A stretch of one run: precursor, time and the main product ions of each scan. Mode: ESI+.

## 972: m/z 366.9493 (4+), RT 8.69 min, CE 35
322.203	0.059
326.373	0.062
346.029	0.100
353.661	0.087
358.083	0.427
417.075	0.045
423.203	0.047
429.228	0.285
435.234	1.000

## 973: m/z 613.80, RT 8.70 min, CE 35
415.411	0.465
486.012	0.230
532.388	0.126
539.196	0.633
590.020	1.000

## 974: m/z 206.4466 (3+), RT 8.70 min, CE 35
156.038	0.090
169.080	0.260
183.053	0.683
183.664	0.116
191.187	0.143
194.814	1.000
195.695	0.092
200.497	0.083
228.081	0.067
235.169	0.371
240.785	0.116
253.121	0.326
322.287	0.158
365.259	0.092

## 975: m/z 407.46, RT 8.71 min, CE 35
350.858	0.062
354.042	0.099
358.134	0.141
365.255	0.146
376.020	0.190
383.783	0.157
386.405	0.138
387.365	0.080
389.127	0.184
389.808	0.120
394.270	0.426
395.683	0.286
398.405	1.000
399.030	0.516

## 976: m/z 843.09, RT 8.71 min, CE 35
796.594	1.000
818.729	0.613

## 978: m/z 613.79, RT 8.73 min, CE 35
373.958	0.160
416.265	0.155
493.279	0.103
505.014	1.000
524.854	0.136
527.286	0.357
568.086	0.162
569.752	0.158
583.165	0.385
587.367	0.048

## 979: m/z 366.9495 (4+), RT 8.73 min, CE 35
349.228	0.049
353.687	0.183
358.080	0.379
429.142	0.364
435.145	1.000
435.918	0.062

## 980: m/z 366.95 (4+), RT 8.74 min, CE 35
321.940	0.045
344.638	0.058
346.126	0.098
353.648	0.323
358.122	0.669
417.074	0.090
423.216	0.062
429.053	0.197
435.115	1.000

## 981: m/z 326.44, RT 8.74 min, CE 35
244.226	0.044
286.086	0.581
289.177	0.042
311.796	0.122
313.030	1.000
314.235	0.041
318.265	0.083

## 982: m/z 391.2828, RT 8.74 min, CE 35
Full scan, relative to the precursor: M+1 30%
149.034	0.284
279.128	0.184
279.854	0.135
307.780	0.119
316.367	0.109
327.883	0.177
350.139	0.100
362.365	0.136
367.665	0.201
370.673	0.144
374.661	0.350
380.676	0.389
382.869	1.000
383.673	0.499

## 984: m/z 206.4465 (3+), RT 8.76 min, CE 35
109.982	0.099
156.019	0.114
169.132	0.481
174.303	0.222
183.121	0.995
191.181	0.193
194.816	1.000
195.597	0.264
200.527	0.190
228.227	0.168
235.122	0.464
240.827	0.259
253.091	0.537
322.355	0.203

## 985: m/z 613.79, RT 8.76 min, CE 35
525.981	0.227
596.388	1.000

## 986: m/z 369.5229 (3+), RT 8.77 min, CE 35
297.583	0.065
309.553	0.942
313.839	0.088
315.596	0.308
327.408	0.170
351.311	0.234
355.665	0.221
357.676	0.854
360.423	0.327
430.962	0.132
445.909	0.329
454.827	0.626
463.875	1.000
472.890	0.812

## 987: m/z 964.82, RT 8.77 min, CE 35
571.933	0.058
590.579	0.256
889.348	0.471
906.751	1.000

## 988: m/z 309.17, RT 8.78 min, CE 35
110.063	0.292
156.099	0.351
228.180	0.123
235.263	0.622
240.782	0.105
253.212	0.928
263.052	0.098
267.939	0.163
286.303	1.000
291.000	0.318
291.728	0.408
297.677	0.370
302.694	0.251
303.944	0.092

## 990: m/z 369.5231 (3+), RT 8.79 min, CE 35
287.525	0.070
303.650	0.088
309.595	0.759
315.691	0.339
351.714	0.232
355.552	0.051
357.630	0.676
360.016	0.210
430.927	0.088
438.489	0.073
445.904	0.299
454.870	0.542
463.885	1.000
472.924	0.566

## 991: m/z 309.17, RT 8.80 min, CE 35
110.027	0.262
156.128	0.129
211.210	0.131
228.231	0.168
235.271	0.599
240.879	0.214
253.216	0.889
268.027	0.117
286.237	1.000
286.908	0.164
290.858	0.272
297.322	0.150
300.255	0.953
302.958	0.205

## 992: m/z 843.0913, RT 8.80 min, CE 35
524.946	1.000

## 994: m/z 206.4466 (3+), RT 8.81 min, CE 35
169.113	0.578
182.999	0.627
183.672	0.149
191.134	0.219
194.845	1.000
195.650	0.152
200.590	0.206
228.231	0.145
235.135	0.516
241.043	0.305
253.205	0.386
278.878	0.148
322.217	0.193
365.334	0.162

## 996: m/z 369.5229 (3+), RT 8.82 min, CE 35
287.691	0.080
309.596	1.000
313.869	0.076
315.618	0.320
326.762	0.076
328.284	0.068
346.307	0.064
357.606	0.824
359.933	0.200
430.976	0.110
445.849	0.178
454.853	0.327
463.990	0.916
472.936	0.800

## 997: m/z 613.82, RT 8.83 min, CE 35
282.168	0.484
392.002	0.261
505.831	0.126
531.554	0.555
533.713	0.553
595.461	0.506
596.276	1.000

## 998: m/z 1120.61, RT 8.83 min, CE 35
494.882	1.000
722.106	0.560
778.213	0.557
878.405	0.783
989.862	0.976

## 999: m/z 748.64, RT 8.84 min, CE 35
197.032	0.476
369.038	0.809
519.777	0.240
580.654	1.000
642.597	0.513
712.229	0.673
731.732	0.298

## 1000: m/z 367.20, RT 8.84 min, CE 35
226.082	0.051
322.222	0.229
328.870	0.046
340.144	0.059
342.228	0.153
343.178	0.041
346.156	0.307
353.911	0.337
358.316	1.000

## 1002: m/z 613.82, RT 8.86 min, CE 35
220.796	0.213
290.235	0.170
361.653	1.000
480.452	0.417
542.043	0.747

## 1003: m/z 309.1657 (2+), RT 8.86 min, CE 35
109.905	0.179
228.324	0.244
235.174	0.688
253.118	0.460
259.907	0.243
286.285	0.551
291.609	0.156
300.259	0.631
348.280	0.105
365.333	0.970
366.374	0.191
434.177	0.125
462.430	0.136
480.515	1.000

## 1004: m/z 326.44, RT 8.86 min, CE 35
233.177	0.068
254.068	0.042
270.303	0.134
285.929	0.881
288.928	0.068
297.847	0.098
311.112	0.048
311.776	0.165
313.147	1.000
315.228	0.093

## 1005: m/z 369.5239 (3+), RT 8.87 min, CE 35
287.752	0.110
297.611	0.090
309.757	0.917
315.627	0.521
351.313	0.085
357.691	0.815
360.509	0.106
391.940	0.079
430.960	0.136
445.983	0.265
454.770	0.432
455.460	0.082
463.979	1.000
472.937	0.673

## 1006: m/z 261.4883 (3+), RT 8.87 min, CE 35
249.402	0.043
250.251	0.081
255.870	1.000
318.989	0.066

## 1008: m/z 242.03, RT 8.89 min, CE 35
200.925	1.000
205.998	0.040
209.136	0.064
224.196	0.061
230.980	0.071

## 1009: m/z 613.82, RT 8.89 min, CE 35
493.494	0.148
567.747	0.268
569.105	0.807
578.192	0.316
585.411	0.844
586.791	0.212
600.743	1.000
604.776	0.306
612.176	0.525

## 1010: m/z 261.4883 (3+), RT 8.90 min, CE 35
249.440	0.049
250.377	0.056
255.997	1.000
318.980	0.075

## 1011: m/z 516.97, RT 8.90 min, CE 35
408.140	0.073
465.988	0.096
471.214	0.288
472.992	0.190
485.721	0.334
489.257	0.198
491.858	0.118
498.782	1.000
504.366	0.747

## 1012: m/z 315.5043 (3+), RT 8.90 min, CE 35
265.605	0.042
297.634	0.091
303.764	1.000
308.560	0.050
309.599	0.355
391.842	0.046

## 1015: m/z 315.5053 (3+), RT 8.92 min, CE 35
265.665	0.118
297.536	0.078
303.837	1.000
306.212	0.044
309.611	0.606
391.784	0.085

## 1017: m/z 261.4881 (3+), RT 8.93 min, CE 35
250.068	0.083
255.906	1.000
318.772	0.041

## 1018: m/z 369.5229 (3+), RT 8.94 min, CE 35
144.869	0.057
287.547	0.040
303.767	0.121
309.633	0.930
315.698	0.546
351.808	0.089
357.753	0.939
360.346	0.190
431.008	0.116
446.014	0.258
454.903	0.665
463.914	1.000
472.851	0.566
473.455	0.167

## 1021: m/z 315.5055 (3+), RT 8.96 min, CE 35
265.608	0.083
287.712	0.075
291.946	0.065
297.583	0.109
303.755	1.000
304.704	0.046
309.573	0.484
391.962	0.085

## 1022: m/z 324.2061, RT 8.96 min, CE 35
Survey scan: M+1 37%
268.162	0.278
269.146	1.000
306.957	0.051

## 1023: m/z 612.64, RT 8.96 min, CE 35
432.972	0.511
467.503	0.436
516.741	0.353
518.093	0.345
524.027	0.346
525.436	0.351
529.981	0.645
541.122	0.478
587.855	0.656
589.022	0.689
593.999	1.000
598.399	0.534
600.133	0.884
603.735	0.407

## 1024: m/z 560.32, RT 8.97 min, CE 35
372.985	0.413
482.472	0.446
514.186	0.646
519.237	0.861
523.985	1.000
530.560	0.439
543.564	0.844

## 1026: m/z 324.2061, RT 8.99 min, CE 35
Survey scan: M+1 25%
268.176	1.000

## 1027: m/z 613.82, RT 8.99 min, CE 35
575.255	1.000
611.932	0.405

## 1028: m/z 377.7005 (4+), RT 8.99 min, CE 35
323.802	0.055
328.423	0.059
332.954	0.139
337.277	0.074
356.710	0.057
364.301	0.145
368.845	0.268
431.337	0.291
437.319	0.415
443.353	0.514
449.491	1.000

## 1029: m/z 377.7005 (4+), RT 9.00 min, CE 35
323.932	0.044
328.787	0.045
332.891	0.058
337.507	0.043
357.086	0.075
359.798	0.041
364.344	0.230
369.020	0.352
395.416	0.042
421.447	0.092
431.381	0.089
437.460	0.419
443.433	0.595
449.546	1.000

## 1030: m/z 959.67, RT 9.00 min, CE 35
954.357	1.000

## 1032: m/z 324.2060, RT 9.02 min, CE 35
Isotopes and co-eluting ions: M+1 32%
268.159	1.000

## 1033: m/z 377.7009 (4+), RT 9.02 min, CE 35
332.961	0.083
337.351	0.066
359.928	0.046
364.417	0.110
368.782	0.127
421.564	0.043
431.525	0.130
437.453	0.346
443.492	0.361
449.455	1.000

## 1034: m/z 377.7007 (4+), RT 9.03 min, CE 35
332.700	0.055
337.333	0.063
352.607	0.050
364.362	0.046
365.808	0.053
368.779	0.148
431.449	0.100
437.482	0.264
443.344	0.687
449.467	1.000

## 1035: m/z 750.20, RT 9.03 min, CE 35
380.947	0.128
517.303	0.354
686.366	1.000
691.856	0.439
703.866	0.551
734.439	0.185

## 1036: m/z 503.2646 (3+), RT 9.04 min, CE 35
395.456	0.267
421.561	0.483
425.414	0.075
431.462	0.882
437.571	0.423
443.524	0.074
449.361	0.077
467.330	0.076
475.362	0.099
485.694	0.186
491.438	1.000
593.114	0.078
664.903	0.166
673.472	0.068

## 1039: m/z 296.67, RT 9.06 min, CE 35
146.983	0.083
248.160	0.060
249.004	0.326
254.226	0.044
258.174	0.044
264.261	0.085
272.858	0.412
279.261	0.044
281.742	0.295
283.991	0.047
285.249	0.176
286.164	1.000
288.113	0.784
291.055	0.058

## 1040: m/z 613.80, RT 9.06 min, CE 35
258.797	0.580
413.656	0.255
538.941	0.204
547.831	0.699
565.984	0.240
576.088	0.124
577.545	0.321
578.304	0.298
589.305	1.000
607.385	0.203
612.049	0.548

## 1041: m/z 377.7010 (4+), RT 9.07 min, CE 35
332.767	0.126
335.556	0.048
337.340	0.215
340.310	0.049
352.354	0.047
356.387	0.050
359.772	0.089
364.466	0.243
368.754	0.204
431.388	0.250
436.899	0.062
437.513	0.386
443.462	0.929
449.390	1.000

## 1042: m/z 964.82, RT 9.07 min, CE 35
825.357	0.648
934.218	1.000

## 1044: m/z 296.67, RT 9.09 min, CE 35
147.098	0.051
225.998	0.045
248.964	0.415
253.951	0.196
272.790	0.467
275.242	0.054
282.323	0.078
283.875	0.121
286.066	1.000
287.209	0.047
288.218	0.629
290.979	0.095

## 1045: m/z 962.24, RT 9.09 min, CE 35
447.832	0.403
747.053	0.660
949.942	1.000

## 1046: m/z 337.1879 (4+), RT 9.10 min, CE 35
316.286	0.096
323.924	0.217
328.385	1.000
395.356	0.045

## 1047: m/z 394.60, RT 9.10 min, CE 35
272.775	0.201
311.793	1.000
313.351	0.125
345.378	0.117
369.062	0.122
373.112	0.272
373.954	0.066
376.457	0.097
379.142	0.229
380.451	0.577
381.096	0.650
382.366	0.129
383.852	0.268
385.349	0.335

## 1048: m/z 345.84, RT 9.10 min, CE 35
162.938	0.082
274.010	0.374
279.742	0.312
281.119	0.200
286.004	1.000
291.289	0.082
304.800	0.241
320.310	0.121
323.968	0.190
328.004	0.482
329.151	0.064
334.304	0.566
336.105	0.146
336.818	0.153

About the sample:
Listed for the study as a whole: food metagenome, blank sample
Acquired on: LTQ-FT (Thermo Fisher Scientific)
Run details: food: Lactic acid bacteria beverages; organism: food metagenome
Data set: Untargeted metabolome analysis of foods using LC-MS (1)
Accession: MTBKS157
